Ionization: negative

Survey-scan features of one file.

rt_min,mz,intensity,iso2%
6.25,624.205,1.3e5,14
6.25,624.317,3.6e4,-
6.25,283.264,3.4e4,-
6.25,788.978,1.9e4,-
6.25,1071.548,1.2e4,50
6.25,1049.565,1.1e4,-
6.25,669.327,1.0e4,-
6.28,532.306,1.0e5,-
6.28,632.232,2.1e4,-
6.31,509.290,1.3e5,6
6.31,600.205,4.2e4,14
6.31,483.274,3.5e4,9
6.31,476.280,1.8e4,-
6.31,609.215,1.6e4,-
6.31,950.392,1.5e4,-
6.33,570.324,2.7e4,-
6.33,381.233,1.6e4,-
6.33,697.232,1.1e4,-
6.36,284.247,2.1e5,-
6.36,327.370,1.9e5,-
6.36,327.309,1.5e5,-
6.36,191.180,8.5e4,-
6.36,471.268,6.0e4,-
6.36,388.254,5.7e4,-
6.36,927.444,5.0e4,21
6.36,327.703,2.3e4,-
6.36,327.788,2.2e4,-
6.36,327.619,2.2e4,-
6.36,327.766,2.2e4,-
6.36,229.196,1.9e4,-
6.36,327.640,1.8e4,-
6.36,249.186,1.4e4,-
6.36,327.871,1.3e4,-
6.36,327.892,1.3e4,-
6.36,463.219,1.0e4,-
6.39,358.243,8.8e4,-
6.39,941.460,2.0e4,62
6.39,505.274,1.7e4,-
6.39,897.433,1.6e4,-
6.39,578.348,1.3e4,-
6.45,967.475,2.2e4,42
6.45,241.218,1.9e4,-
6.47,304.286,2.0e5,-
6.47,304.309,1.1e5,-
6.47,303.769,8.9e4,-
6.47,303.707,8.9e4,-
6.47,303.746,8.1e4,-
6.47,303.687,7.7e4,-
6.47,303.806,7.6e4,-
6.47,303.521,7.4e4,-
6.47,303.728,7.4e4,-
6.47,385.237,7.3e4,-
6.47,303.508,6.9e4,-
6.47,303.666,6.9e4,-
6.47,303.646,6.8e4,-
6.47,303.604,6.8e4,15
6.47,303.584,6.4e4,-
6.47,303.542,6.2e4,-
6.47,303.626,6.1e4,-
6.47,303.846,5.5e4,-
6.47,303.992,4.9e4,-
6.47,304.011,4.8e4,-
6.47,303.785,4.6e4,-
6.47,304.032,4.6e4,-
6.47,303.908,4.6e4,-
6.47,303.950,4.2e4,-
6.47,303.970,4.0e4,-
6.47,303.827,4.0e4,-
6.47,303.867,3.9e4,-
6.47,303.563,3.6e4,-
6.47,304.510,3.2e4,-
6.47,303.929,2.9e4,-
6.47,304.873,2.7e4,-
6.47,205.196,2.7e4,-
6.47,304.732,2.6e4,-
6.47,304.833,2.3e4,-
6.47,304.852,2.3e4,-
6.47,304.894,2.2e4,-
6.47,304.791,2.1e4,-
6.47,304.569,2.0e4,-
6.47,304.933,1.7e4,-
6.47,304.955,1.5e4,-
6.47,461.224,1.1e4,-
6.47,305.577,1.1e4,-
6.50,911.450,2.7e4,26
6.50,306.077,2.5e4,-
6.53,585.306,5.9e4,-
6.53,384.259,2.6e4,-
6.56,502.295,2.3e4,-
6.56,557.322,2.0e4,-
6.59,299.259,4.2e4,-
6.62,515.682,2.9e4,-
6.62,1032.374,1.9e4,-
6.62,951.481,1.7e4,59
6.62,736.371,1.6e4,-
6.62,1007.508,1.4e4,-
6.65,297.244,1.7e4,-
6.65,776.402,1.5e4,-
6.65,481.204,1.2e4,-
6.65,964.505,1.1e4,-
